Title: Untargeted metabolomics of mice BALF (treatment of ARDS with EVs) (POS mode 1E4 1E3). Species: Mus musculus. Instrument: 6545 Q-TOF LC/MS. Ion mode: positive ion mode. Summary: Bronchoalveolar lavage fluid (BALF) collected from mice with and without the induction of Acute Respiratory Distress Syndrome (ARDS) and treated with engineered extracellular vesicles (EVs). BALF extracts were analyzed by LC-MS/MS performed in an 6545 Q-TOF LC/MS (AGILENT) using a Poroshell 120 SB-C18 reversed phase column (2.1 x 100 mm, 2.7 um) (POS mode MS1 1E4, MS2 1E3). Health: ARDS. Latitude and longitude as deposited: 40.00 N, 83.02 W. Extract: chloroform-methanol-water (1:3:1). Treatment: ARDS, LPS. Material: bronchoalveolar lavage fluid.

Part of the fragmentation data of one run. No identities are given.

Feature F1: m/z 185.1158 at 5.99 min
185.113:22 166.996:29 152.979:90 149.095:22 136.984:100 122.969:50 120.953:25 106.975:25 103.940:23 74.931:34

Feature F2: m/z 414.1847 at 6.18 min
301.100:100 265.123:23 188.015:34 152.039:6 86.095:4 72.079:4

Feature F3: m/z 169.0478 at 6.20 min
160.055:12 145.020:12 136.930:100 132.907:9 126.029:13 120.980:24 119.010:92 118.921:48 106.995:10 103.014:13

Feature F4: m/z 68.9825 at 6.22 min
68.996:100 68.983:45

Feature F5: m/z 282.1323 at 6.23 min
231.905:14 215.934:17 215.883:23 208.910:32 195.153:18 187.922:25 185.016:16 169.047:36 136.074:100 124.988:15

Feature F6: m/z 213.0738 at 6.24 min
213.075:100 194.933:6 194.882:3 183.010:7 180.949:11 180.916:7 162.933:5 162.912:4 136.935:6 60.984:5

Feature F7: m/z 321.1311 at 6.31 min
321.131:100 303.141:36 289.129:7 284.875:7 277.097:87 233.070:67 225.089:6 215.056:7 189.045:57 145.017:15

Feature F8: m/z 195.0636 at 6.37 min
178.932:9 177.031:35 151.910:10 142.945:12 110.976:9 100.953:10 88.975:11 84.960:100 76.927:10 55.056:15

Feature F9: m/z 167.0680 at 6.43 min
148.961:32 136.985:35 135.021:32 120.954:100 116.996:15 88.963:18 88.952:31 86.936:24 84.959:52 74.932:16

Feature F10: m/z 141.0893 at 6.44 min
125.062:17 122.914:37 109.023:20 97.081:21 91.933:21 82.947:41 79.015:23 76.998:91 76.930:100 56.963:53

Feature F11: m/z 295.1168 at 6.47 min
295.120:100 263.899:22 244.977:26 244.927:16 230.953:31 212.950:18 207.103:23 203.055:19 190.951:14 136.073:13

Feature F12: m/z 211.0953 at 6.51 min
193.084:31 192.936:56 178.974:32 178.959:33 178.883:35 166.943:28 162.018:24 161.020:21 149.925:20 84.959:100

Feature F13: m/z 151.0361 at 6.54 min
133.027:24 119.010:31 118.921:12 103.015:100 90.902:10 88.999:52 86.963:19 86.955:24 84.961:17 57.002:15

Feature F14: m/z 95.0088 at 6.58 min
95.009:100 84.958:4 80.993:4 76.997:8 76.927:13 65.000:6

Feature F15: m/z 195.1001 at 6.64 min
195.098:20 150.960:14 148.958:31 147.020:22 133.004:55 130.903:16 119.007:23 116.986:14 84.960:100 60.988:31

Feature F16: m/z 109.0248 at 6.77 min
109.025:100 101.003:8 90.978:19 89.021:7 79.014:41 77.000:5 76.954:3 76.929:58

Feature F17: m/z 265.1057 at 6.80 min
265.104:100 246.966:9 173.044:9 167.069:12 160.989:12 107.029:14 98.987:28 93.016:11 73.065:9 61.039:13

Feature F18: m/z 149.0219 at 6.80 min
149.024:31 116.986:100 84.960:29

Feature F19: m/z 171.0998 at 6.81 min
153.090:11 152.979:100 138.965:41 135.031:12 122.969:60 121.005:60 120.955:42 98.959:15 90.995:12 84.957:13

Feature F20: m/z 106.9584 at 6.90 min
106.957:87 105.012:5 97.960:30 89.018:57 88.954:5 77.017:100 75.001:7 74.932:60 71.066:5 59.006:6

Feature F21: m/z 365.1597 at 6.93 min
365.157:100 347.167:16 333.156:17 321.126:17 277.098:6 259.083:5 245.101:6 233.071:20 229.070:5 189.046:7

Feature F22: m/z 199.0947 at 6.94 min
199.096:88 166.963:31 166.941:33 150.964:24 140.047:26 131.932:39 124.941:26 120.955:20 84.959:100 67.003:28

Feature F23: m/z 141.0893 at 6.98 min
141.089:100 123.004:5 122.933:4 116.985:4 109.025:19 108.954:30 103.007:3 96.965:4 76.929:13 56.942:4

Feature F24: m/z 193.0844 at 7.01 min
177.046:15 160.984:25 156.962:27 135.041:20 131.006:15 128.965:6 119.021:9 109.996:24 84.959:81 59.050:100

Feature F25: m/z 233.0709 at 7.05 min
233.067:11 214.944:9 187.065:100 143.040:8 129.023:59 125.029:11 96.996:17 84.960:20 83.087:14 70.980:46

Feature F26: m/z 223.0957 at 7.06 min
223.094:100 205.085:6 204.986:10 204.958:6 204.888:4 204.836:4 191.004:8 190.945:28 173.015:4 88.020:5

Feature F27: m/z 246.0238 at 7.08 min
246.026:90 244.196:62 210.005:84 197.950:43 182.154:40 180.891:39 163.980:37 152.032:57 123.013:42 100.111:100

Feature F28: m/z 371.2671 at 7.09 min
355.174:9 354.238:39 337.214:32 334.857:14 314.853:9 244.202:14 227.173:50 210.149:100 182.151:17 171.100:20

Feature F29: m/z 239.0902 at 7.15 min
239.091:95 218.938:37 209.945:38 193.085:74 192.966:35 186.907:35 179.071:71 160.940:38 158.902:38 84.961:100

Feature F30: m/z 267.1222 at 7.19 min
267.121:100 248.870:14 235.031:11 220.879:7 216.943:36 209.079:20 190.946:11 188.942:12 179.105:9 123.042:13

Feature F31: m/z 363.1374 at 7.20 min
363.139:19 331.137:62 327.885:11 284.872:14 277.095:100 233.069:49 231.093:14 189.044:30 145.017:12 90.985:11

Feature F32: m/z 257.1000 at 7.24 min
257.100:100 239.052:7 224.920:5 207.969:8 206.949:10 198.883:5 175.906:7 138.921:5 129.050:11 125.043:5

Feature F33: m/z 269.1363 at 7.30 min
269.136:54 232.902:24 225.041:25 218.936:100 214.950:31 204.886:43 192.940:51 179.038:59 123.043:32 84.960:87

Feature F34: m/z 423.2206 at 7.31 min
423.220:100 405.172:10 392.198:5 391.196:42 365.151:7 347.165:8 277.097:11 239.089:7 207.061:5 70.065:5

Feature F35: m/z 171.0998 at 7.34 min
152.981:57 139.967:14 139.030:24 139.018:25 138.965:17 135.020:23 122.968:100 121.005:89 120.951:14 74.931:29

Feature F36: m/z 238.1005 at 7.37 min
238.101:100 228.943:7 228.899:4 220.896:2 220.127:3 220.088:4 206.879:4 205.996:3 192.966:4 100.083:3

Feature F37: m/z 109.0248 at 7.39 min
109.025:100 107.005:9 101.007:7 98.986:6 92.982:6 90.978:6 84.958:7 79.014:13 76.927:7 59.005:4

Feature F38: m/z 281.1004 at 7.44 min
281.102:100 244.972:17 230.956:71 223.059:9 216.942:15 212.948:65 198.931:31 180.134:8 156.111:8 87.043:9

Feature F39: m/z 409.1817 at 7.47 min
409.185:100 391.196:5 377.178:18 365.148:12 345.150:3 303.110:5 259.084:5 233.067:4 199.093:3 145.018:4

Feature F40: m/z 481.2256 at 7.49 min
481.226:100 463.209:6 437.213:11 435.172:9 419.208:31 382.304:6 355.905:8 343.902:4 269.033:4 207.043:5

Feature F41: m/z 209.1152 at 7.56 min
209.113:100 190.941:56 178.937:52 152.914:44 150.066:36 149.098:52 144.964:36 124.906:36 86.913:32 84.960:95

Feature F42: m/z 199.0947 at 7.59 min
181.081:16 180.975:35 180.918:18 166.942:35 150.965:67 122.967:16 120.955:27 106.975:23 84.960:100 55.052:16

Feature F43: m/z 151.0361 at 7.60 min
133.027:17 119.009:18 118.967:6 106.005:12 103.015:100 88.998:9 88.953:7 86.955:27 74.932:13 60.986:7

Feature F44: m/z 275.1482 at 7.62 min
275.147:100 243.121:32 243.037:11 242.916:13 222.918:16 197.047:11 169.020:17 84.960:25 84.083:12 61.038:13

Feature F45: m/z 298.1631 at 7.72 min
298.166:11 280.881:9 280.152:18 270.882:15 266.138:100 262.896:12 237.020:13 220.883:13 167.067:8 88.952:9

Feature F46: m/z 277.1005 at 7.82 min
277.104:100 241.867:28 233.071:18 231.092:20 226.906:45 185.046:46 171.030:25 165.024:18 112.992:19 84.959:41

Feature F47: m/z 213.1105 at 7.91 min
213.107:12 195.099:34 180.885:20 163.016:35 141.116:29 138.035:28 119.006:14 118.985:14 115.037:14 84.960:100

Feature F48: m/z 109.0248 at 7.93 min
109.024:100 107.008:6 95.007:2 92.983:11 81.071:2 79.014:50 77.008:10 76.928:35

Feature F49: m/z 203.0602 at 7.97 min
185.005:31 166.994:26 164.934:13 152.981:58 138.965:12 136.984:18 122.968:59 104.959:9 84.960:100 56.966:19

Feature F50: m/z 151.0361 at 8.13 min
133.024:30 119.011:43 103.015:100 100.957:10 90.903:12 88.999:69 86.964:13 86.956:12 75.002:11 73.004:12

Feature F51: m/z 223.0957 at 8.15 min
192.878:82 190.965:92 190.848:82 178.105:66 162.904:66 158.993:58 134.943:81 130.887:98 125.010:39 84.961:100

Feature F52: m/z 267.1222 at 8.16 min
267.122:100 235.188:22 230.957:32 220.885:22 216.942:88 209.077:31 206.921:23 151.037:43 136.930:17 133.086:19

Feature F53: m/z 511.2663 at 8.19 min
511.267:100 479.245:26 442.167:7 435.220:14 384.201:5 312.189:5 259.081:5 179.051:6 131.087:5 114.093:8

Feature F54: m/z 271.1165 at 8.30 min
252.909:45 243.905:100 234.974:47 224.911:35 212.062:41 209.869:40 206.884:85 190.929:66 167.036:29 141.023:37

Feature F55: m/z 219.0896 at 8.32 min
187.028:83 187.002:69 168.992:96 158.998:62 157.928:85 156.919:67 152.061:88 138.984:73 136.931:70 84.960:100

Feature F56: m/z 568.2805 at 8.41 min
568.281:100 565.813:2 557.022:7 554.925:4 549.996:3 523.225:3 522.232:4 497.874:7 431.724:9 311.691:2

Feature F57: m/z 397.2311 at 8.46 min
226.076:24 211.114:5 210.111:100

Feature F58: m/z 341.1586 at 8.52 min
341.157:100 323.143:12 265.838:11 253.140:46 247.056:13 233.083:9 209.077:50 197.079:58 177.045:12 83.049:17

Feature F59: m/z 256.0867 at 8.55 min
222.902:12 210.082:100 209.914:11 208.064:8 206.955:15 206.050:13 202.912:9 192.069:15 187.973:12 100.989:20

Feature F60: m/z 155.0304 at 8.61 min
155.030:38 136.935:4 123.004:100 122.930:13 109.103:8 84.961:8 76.996:11

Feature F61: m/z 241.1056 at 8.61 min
241.103:100 226.950:11 218.978:22 212.959:9 208.905:9 195.082:14 172.933:17 159.067:3 153.017:11 84.958:19

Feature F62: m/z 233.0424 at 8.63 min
196.989:73 192.885:58 169.018:73 142.942:97 138.099:44 133.046:51 113.061:100 86.094:65 84.962:72 58.063:48

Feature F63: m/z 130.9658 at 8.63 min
130.965:48 84.960:100

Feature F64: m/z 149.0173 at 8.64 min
121.008:7 116.986:100 84.960:30

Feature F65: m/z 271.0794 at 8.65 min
271.080:100 243.892:11 231.928:16 225.072:14 207.940:13 196.911:14 194.941:10 155.037:17 140.949:17 95.085:15

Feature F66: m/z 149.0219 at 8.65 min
149.023:14 116.986:100 84.960:38

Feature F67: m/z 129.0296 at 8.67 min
115.015:18 109.024:41 100.932:48 97.005:100 84.960:39 83.010:29 79.014:87 56.966:30 56.941:90 55.053:68

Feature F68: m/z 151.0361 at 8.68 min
146.948:10 133.026:44 119.008:18 116.944:16 103.014:100 88.999:26 86.956:31 84.960:26 73.002:18 68.985:9

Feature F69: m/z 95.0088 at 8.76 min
95.009:100 92.993:26 76.998:19

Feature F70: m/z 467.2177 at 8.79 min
450.205:6 449.202:100 408.806:5 403.190:5 329.150:4 237.115:6 227.125:12 201.067:4 84.959:4

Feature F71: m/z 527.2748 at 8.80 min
509.259:100 200.104:4

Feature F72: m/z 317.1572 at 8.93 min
317.157:100 285.133:99 272.904:11 267.137:10 249.912:9 240.906:7 227.114:8 220.882:9 115.039:7 61.039:7

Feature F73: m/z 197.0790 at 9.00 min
197.076:65 178.949:62 147.038:47 146.963:100 146.931:47 135.001:58 132.986:57 132.902:64 119.084:96 103.011:94

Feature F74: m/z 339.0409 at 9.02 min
319.026:5 267.023:16 265.063:9 249.010:100 237.077:5 204.981:53 193.056:9 160.993:6 98.977:9 58.961:6

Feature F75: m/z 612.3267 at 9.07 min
612.325:100 610.776:6 609.600:6 609.395:6 607.711:4 605.841:4 605.351:6 604.711:6 591.279:6 572.504:4

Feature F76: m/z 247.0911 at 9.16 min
247.089:64 228.921:54 182.962:44 173.047:67 170.926:53 152.927:49 140.918:100 129.023:44 84.996:50 84.959:42

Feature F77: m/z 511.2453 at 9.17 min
494.231:15 493.229:100 437.200:5 428.804:5 401.132:5 394.765:4 314.133:5 223.150:4 194.054:5 81.034:5

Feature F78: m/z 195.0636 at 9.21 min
195.065:12 163.006:15 150.867:15 147.022:29 135.079:13 134.093:12 123.909:19 116.984:12 85.965:12 84.960:100

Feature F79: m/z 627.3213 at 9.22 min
627.321:100 517.964:14 439.162:12 368.106:13 359.219:14 183.114:14 177.129:13 93.071:14 83.049:24 81.035:24

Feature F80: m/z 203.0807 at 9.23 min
170.987:14 167.102:9 166.995:16 152.980:100 142.100:8 140.932:9 136.984:26 128.981:7 122.968:22 111.045:8

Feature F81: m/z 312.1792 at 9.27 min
312.178:25 280.153:100 275.929:9 263.009:9 262.860:8 240.181:8 240.030:10 166.051:8 163.037:13 106.074:9

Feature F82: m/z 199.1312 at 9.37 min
199.134:100 181.180:13 180.969:14 180.925:26 166.958:46 150.964:21 135.117:13 134.941:20 106.972:22 104.945:16

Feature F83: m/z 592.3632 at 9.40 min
592.362:100 590.721:7 590.582:6 588.306:7 588.164:6 586.137:6 584.652:5 583.087:6 570.342:5 528.035:6

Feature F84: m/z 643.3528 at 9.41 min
643.353:100 611.327:5 589.041:4 491.926:4 257.124:3 254.152:3 203.118:3 105.068:3 97.065:4 83.048:4

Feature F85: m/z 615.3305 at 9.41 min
598.315:9 597.311:100 582.815:5 542.255:5 541.255:27 212.122:5 72.080:4

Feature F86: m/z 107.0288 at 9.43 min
89.017:48 88.958:9 79.051:21 77.016:12 75.001:66 74.931:100 63.003:23 62.981:6 59.007:94 58.970:14

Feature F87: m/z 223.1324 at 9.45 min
204.901:12 172.935:100 164.941:9 155.030:8 143.118:25 142.980:9 133.006:7 114.924:14 105.034:20 84.960:27

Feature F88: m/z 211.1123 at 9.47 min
203.093:41 182.973:61 178.960:33 160.973:53 148.968:27 147.005:53 137.027:100 108.081:38 104.984:34 84.959:58

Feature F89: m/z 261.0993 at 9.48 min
229.075:100 211.065:8 205.040:20 183.070:18 173.049:5 165.060:7 159.030:18 141.022:5 109.101:16 84.960:17

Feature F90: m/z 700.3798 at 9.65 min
700.379:100 698.453:9 698.332:9 697.471:8 696.633:8 696.210:9 695.337:8 690.127:8 684.287:8 674.134:8

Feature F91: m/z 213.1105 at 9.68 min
213.107:100 162.937:35 152.974:50 147.025:38 141.114:70 138.921:57 137.096:82 123.077:59 100.114:49 84.960:59

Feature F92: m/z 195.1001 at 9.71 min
195.101:11 177.033:8 166.946:7 148.956:24 136.046:15 133.006:7 118.947:19 84.961:100 77.036:54

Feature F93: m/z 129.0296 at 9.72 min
129.031:100 109.023:5 100.933:11 98.972:7 97.005:25 85.013:5 84.960:2 79.013:6 72.983:7

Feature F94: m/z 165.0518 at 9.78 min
133.024:44 132.902:76 117.031:44 103.015:44 102.949:14 100.932:51 88.969:100 86.955:28 68.982:34 56.942:50

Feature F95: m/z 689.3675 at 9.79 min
687.346:68 686.282:73 686.175:86 685.874:75 685.766:76 684.948:100 684.492:68 684.307:81 682.205:81 666.392:70

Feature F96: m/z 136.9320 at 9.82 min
136.932:100 120.949:9 119.007:31 118.985:23 118.919:15 106.965:5 104.973:3 101.009:27 92.965:4 90.949:4

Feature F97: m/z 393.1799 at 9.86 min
375.203:15 370.679:21 370.176:100 361.008:16 348.660:24 348.163:59 326.148:19 277.097:37 259.087:14 233.071:61

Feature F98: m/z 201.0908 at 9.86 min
157.054:50 155.057:18 136.932:69 125.081:25 118.920:13 113.027:100 111.013:62 106.062:8 92.952:16 56.967:19

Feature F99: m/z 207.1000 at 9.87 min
189.942:23 162.963:50 151.037:44 142.957:26 129.001:26 128.953:45 118.925:50 107.008:100 84.961:22 57.068:30

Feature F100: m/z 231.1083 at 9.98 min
198.939:33 185.103:100 182.885:30 180.977:30 162.990:26 154.923:31 150.949:37 143.050:72 97.051:82 84.958:75
